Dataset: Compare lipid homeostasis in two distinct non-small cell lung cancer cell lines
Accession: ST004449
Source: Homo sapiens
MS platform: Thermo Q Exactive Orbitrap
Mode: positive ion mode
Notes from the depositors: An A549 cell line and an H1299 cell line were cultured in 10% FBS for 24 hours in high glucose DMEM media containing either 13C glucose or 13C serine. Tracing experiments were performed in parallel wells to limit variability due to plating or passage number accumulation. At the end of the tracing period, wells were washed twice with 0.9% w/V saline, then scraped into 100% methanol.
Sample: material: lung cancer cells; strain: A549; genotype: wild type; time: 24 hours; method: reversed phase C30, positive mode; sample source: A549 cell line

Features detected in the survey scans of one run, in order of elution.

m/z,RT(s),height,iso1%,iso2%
830.7455,1215,2.6e5,-,-
874.6983,1215,2.5e5,-,-
1310.1740,1215,2.1e5,-,-
498.4001,1215,2.0e5,-,-
837.6809,1216,9.5e5,59,-
880.6568,1216,5.7e5,-,-
870.6849,1216,2.5e5,-,-
461.2897,1216,2.1e5,-,-
1264.1161,1217,4.1e5,102,-
674.5051,1217,1.8e5,-,-
652.6711,1219,3.7e5,-,-
695.6939,1220,2.0e5,-,-
760.6160,1221,1.8e5,-,-
761.6183,1222,2.6e5,-,-
812.6685,1222,2.0e5,-,-
833.7164,1222,1.8e5,-,-
843.8110,1223,2.6e5,-,-
1044.9546,1223,2.0e5,-,-
1084.3277,1223,1.9e5,-,-
758.6052,1224,7.9e5,63,-
953.8648,1224,6.1e5,57,-
811.6654,1224,4.4e5,-,-
1739.4773,1224,3.5e5,77,95
672.6125,1224,2.2e5,-,-
1027.9132,1224,2.2e5,-,-
933.8975,1224,1.9e5,-,-
450.3577,1224,1.9e5,-,-
797.7498,1225,3.9e5,55,-
842.8073,1225,2.9e5,-,-
784.6215,1225,2.6e5,-,-
754.7405,1226,2.0e5,-,-
370.3871,1226,1.8e5,-,-
579.5343,1228,6.7e5,41,-
807.7049,1228,4.4e5,-,-
808.6218,1228,4.2e5,40,-
853.6791,1228,3.3e5,-,-
643.6034,1228,3.2e5,-,-
1366.2090,1228,3.2e5,110,-
866.6490,1228,3.0e5,-,-
619.5278,1228,2.8e5,-,-
860.7071,1228,2.7e5,-,-
815.7346,1228,2.1e5,-,-
818.7069,1229,1.1e6,-,-
820.7144,1229,7.4e5,-,-
856.6947,1229,6.2e5,55,58
1283.1590,1229,4.8e5,89,-
826.7343,1229,4.5e5,-,-
614.5714,1229,3.5e5,44,-
862.7140,1229,2.7e5,-,-
724.7286,1229,2.3e5,-,-
866.7276,1229,2.2e5,-,-
341.3049,1229,2.1e5,-,-
864.7205,1229,2.1e5,-,-
384.2741,1229,2.0e5,-,-
378.2483,1229,1.8e5,-,-
1288.1141,1230,1.2e6,85,37
838.7242,1230,9.5e5,52,69
850.6736,1230,9.3e5,55,34
1325.2048,1230,9.1e5,105,38
1297.1736,1230,6.7e5,84,35
822.7210,1230,6.1e5,-,-
981.9015,1230,4.6e5,77,-
828.7414,1230,4.6e5,-,-
873.7490,1230,3.2e5,60,-
830.7471,1230,3.1e5,-,-
868.7340,1230,2.3e5,-,-
1304.0874,1230,2.2e5,88,-
646.6123,1230,1.9e5,-,-
805.6981,1231,5.9e5,46,-
844.7452,1231,5.1e5,83,103
809.7116,1231,4.4e5,-,-
848.7584,1231,3.6e5,68,87
526.3168,1231,1.8e5,-,-
1291.2200,1232,4.5e5,98,44
823.6678,1232,4.2e5,-,-
808.7076,1232,2.5e5,-,-
859.6833,1232,2.4e5,-,-
658.6608,1233,6.9e5,61,-
994.3315,1233,6.6e5,79,92
813.7236,1233,3.8e5,58,-
533.5406,1233,2.2e5,-,-
450.2844,1233,2.0e5,-,-
851.6243,1233,1.9e5,-,-
727.6855,1233,1.8e5,-,-
650.6356,1234,1.2e6,53,-
634.6324,1234,8.2e5,49,68
660.6693,1234,7.6e5,56,-
632.6257,1234,7.6e5,49,-
662.6763,1234,7.3e5,45,51
656.6559,1234,6.4e5,-,-
640.6518,1234,5.1e5,64,109
835.6713,1234,2.0e5,-,-
1032.9466,1234,2.0e5,-,-
652.6430,1234,9.9e5,41,67
644.6650,1234,5.1e5,37,-
646.6722,1234,3.0e5,-,-
456.2381,1234,1.9e5,-,-
722.7499,1235,7.5e5,46,-
828.6476,1235,3.8e5,72,-
1814.4983,1235,3.4e5,77,51
